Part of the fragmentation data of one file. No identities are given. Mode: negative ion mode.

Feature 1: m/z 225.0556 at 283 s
Large, over 50%: 225.0556

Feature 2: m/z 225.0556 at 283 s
Small, up to 10%: 202.0788,80.9651
Large, over 50%: 225.0558

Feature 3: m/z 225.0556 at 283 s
Small, up to 10%: 80.9652
Medium, 10 to 50%: 202.0788
Large, over 50%: 225.0558

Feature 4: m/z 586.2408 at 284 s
Large, over 50%: 586.2409

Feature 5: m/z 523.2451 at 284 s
Large, over 50%: 523.2451

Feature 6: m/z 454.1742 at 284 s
Large, over 50%: 454.1744

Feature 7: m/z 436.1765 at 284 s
Large, over 50%: 436.1765

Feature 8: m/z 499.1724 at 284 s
Large, over 50%: 499.1725

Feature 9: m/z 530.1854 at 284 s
Large, over 50%: 530.1855

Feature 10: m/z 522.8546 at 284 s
Large, over 50%: 522.8546

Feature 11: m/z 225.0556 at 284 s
Small, up to 10%: 202.0788,80.9653
Large, over 50%: 225.0560

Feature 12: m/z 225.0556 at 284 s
Small, up to 10%: 80.9651
Medium, 10 to 50%: 202.0788
Large, over 50%: 225.0556

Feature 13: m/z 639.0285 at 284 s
Small, up to 10%: 482.0331,481.0263,480.0306,479.0272,202.0788,82.9611,81.9531,80.9652,71.0042
Medium, 10 to 50%: 79.9574
Large, over 50%: 639.0302

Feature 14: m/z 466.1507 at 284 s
Large, over 50%: 466.1507

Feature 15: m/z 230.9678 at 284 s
Small, up to 10%: 202.0788,186.9784
Large, over 50%: 230.9681,80.9170

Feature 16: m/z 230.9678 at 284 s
Small, up to 10%: 186.9778
Medium, 10 to 50%: 202.0788
Large, over 50%: 230.9679,80.9169

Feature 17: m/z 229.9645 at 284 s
Small, up to 10%: 202.0788,185.9747
Large, over 50%: 229.9646,80.9169

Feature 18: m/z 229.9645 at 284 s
Small, up to 10%: 185.9747
Medium, 10 to 50%: 202.0788
Large, over 50%: 229.9645,80.9169

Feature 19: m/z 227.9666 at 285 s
Medium, 10 to 50%: 202.0788,182.0750,181.0717
Large, over 50%: 227.9665,78.9189

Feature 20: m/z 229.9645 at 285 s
Small, up to 10%: 202.0788,185.9747
Large, over 50%: 229.9646,80.9169

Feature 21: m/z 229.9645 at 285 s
Large, over 50%: 229.9646,80.9169

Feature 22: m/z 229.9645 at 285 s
Small, up to 10%: 202.0788,185.9748
Large, over 50%: 229.9648,80.9170

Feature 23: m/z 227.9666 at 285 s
Medium, 10 to 50%: 227.9664
Large, over 50%: 78.9189

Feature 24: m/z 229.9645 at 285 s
Small, up to 10%: 202.0788,185.9749
Medium, 10 to 50%: 229.9645
Large, over 50%: 80.9169

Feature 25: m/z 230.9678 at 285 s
Small, up to 10%: 202.0788,186.9783
Large, over 50%: 230.9680,80.9169

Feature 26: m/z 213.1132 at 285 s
Large, over 50%: 213.1133

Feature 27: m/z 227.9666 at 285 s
Small, up to 10%: 181.0718
Medium, 10 to 50%: 202.0788,182.0752
Large, over 50%: 227.9666,78.9189

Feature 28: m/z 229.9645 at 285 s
Small, up to 10%: 202.0788,185.9748
Large, over 50%: 229.9646,80.9169

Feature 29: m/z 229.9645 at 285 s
Medium, 10 to 50%: 202.0788
Large, over 50%: 229.9646,80.9169

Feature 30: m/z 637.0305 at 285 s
Small, up to 10%: 480.0336,479.0265,202.0788,80.9651
Medium, 10 to 50%: 79.9574
Large, over 50%: 637.0304

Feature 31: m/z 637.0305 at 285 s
Small, up to 10%: 479.0262,80.9651
Medium, 10 to 50%: 79.9573
Large, over 50%: 637.0302

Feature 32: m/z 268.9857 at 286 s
Medium, 10 to 50%: 268.9857
Large, over 50%: 266.9889

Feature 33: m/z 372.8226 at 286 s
Medium, 10 to 50%: 126.9050
Large, over 50%: 372.8226

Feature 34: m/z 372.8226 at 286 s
Medium, 10 to 50%: 202.0788,126.9050
Large, over 50%: 372.8225

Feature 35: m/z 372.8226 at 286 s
Small, up to 10%: 202.0788
Medium, 10 to 50%: 126.9052
Large, over 50%: 372.8229

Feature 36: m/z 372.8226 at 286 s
Medium, 10 to 50%: 202.0788,126.9050
Large, over 50%: 372.8224

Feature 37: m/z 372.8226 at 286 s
Large, over 50%: 372.8226

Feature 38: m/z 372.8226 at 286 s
Small, up to 10%: 202.0788
Large, over 50%: 372.8227,126.9051

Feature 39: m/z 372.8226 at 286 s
Small, up to 10%: 202.0788
Medium, 10 to 50%: 126.9051
Large, over 50%: 372.8227

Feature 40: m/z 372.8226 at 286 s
Small, up to 10%: 202.0788
Medium, 10 to 50%: 126.9052
Large, over 50%: 372.8231

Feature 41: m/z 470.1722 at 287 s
Small, up to 10%: 470.1721
Large, over 50%: 468.1664

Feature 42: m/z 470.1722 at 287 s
Medium, 10 to 50%: 408.1713,393.1516,382.1562,367.1325,202.0788
Large, over 50%: 470.1716,426.1845,394.1559

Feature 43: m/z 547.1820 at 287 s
Medium, 10 to 50%: 89.0245
Large, over 50%: 88.9881

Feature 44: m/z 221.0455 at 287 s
Small, up to 10%: 219.0453
Medium, 10 to 50%: 217.0485
Large, over 50%: 221.0455

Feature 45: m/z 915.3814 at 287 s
Large, over 50%: 915.3815

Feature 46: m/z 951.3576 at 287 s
Large, over 50%: 951.3577

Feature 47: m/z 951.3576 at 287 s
Medium, 10 to 50%: 202.0788
Large, over 50%: 493.1636,457.1868

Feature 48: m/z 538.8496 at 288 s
Large, over 50%: 538.8495

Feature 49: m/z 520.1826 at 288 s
Small, up to 10%: 202.0788
Large, over 50%: 61.9884

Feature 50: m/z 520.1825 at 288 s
Small, up to 10%: 202.0788
Large, over 50%: 61.9884

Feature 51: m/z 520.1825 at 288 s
Medium, 10 to 50%: 202.0788
Large, over 50%: 61.9884

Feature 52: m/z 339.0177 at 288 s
Large, over 50%: 339.0177

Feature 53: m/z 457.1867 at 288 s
Small, up to 10%: 454.1872
Large, over 50%: 457.1867

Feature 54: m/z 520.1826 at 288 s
Medium, 10 to 50%: 202.0788
Large, over 50%: 61.9884

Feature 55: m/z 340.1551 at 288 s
Large, over 50%: 340.1551

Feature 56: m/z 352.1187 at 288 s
Large, over 50%: 352.1187

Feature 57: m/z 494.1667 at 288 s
Medium, 10 to 50%: 494.1669
Large, over 50%: 493.1636

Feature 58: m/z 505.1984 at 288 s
Small, up to 10%: 505.1983
Large, over 50%: 503.1924

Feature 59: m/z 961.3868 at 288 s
Large, over 50%: 961.3866

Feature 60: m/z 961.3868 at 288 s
Medium, 10 to 50%: 202.0788,117.0194
Large, over 50%: 457.1865

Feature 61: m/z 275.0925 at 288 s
Large, over 50%: 275.0925

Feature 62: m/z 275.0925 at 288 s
Medium, 10 to 50%: 202.0788
Large, over 50%: 229.0870

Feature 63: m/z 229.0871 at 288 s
Medium, 10 to 50%: 229.0870
Large, over 50%: 227.0773

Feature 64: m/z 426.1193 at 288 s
Large, over 50%: 426.1193

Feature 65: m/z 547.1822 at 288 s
Large, over 50%: 89.0245,88.9882

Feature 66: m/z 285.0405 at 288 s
Large, over 50%: 285.0405

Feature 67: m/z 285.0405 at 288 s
Small, up to 10%: 202.0788
Large, over 50%: 285.0405

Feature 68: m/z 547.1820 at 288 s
Large, over 50%: 89.0245,88.9881

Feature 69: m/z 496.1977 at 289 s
Large, over 50%: 496.1978

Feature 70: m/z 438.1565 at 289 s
Large, over 50%: 438.1562

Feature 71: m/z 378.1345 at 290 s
Large, over 50%: 378.1345

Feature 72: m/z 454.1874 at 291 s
Large, over 50%: 454.1872

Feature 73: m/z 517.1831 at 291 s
Large, over 50%: 517.1830

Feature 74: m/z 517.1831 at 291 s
Small, up to 10%: 202.0788
Large, over 50%: 61.9884
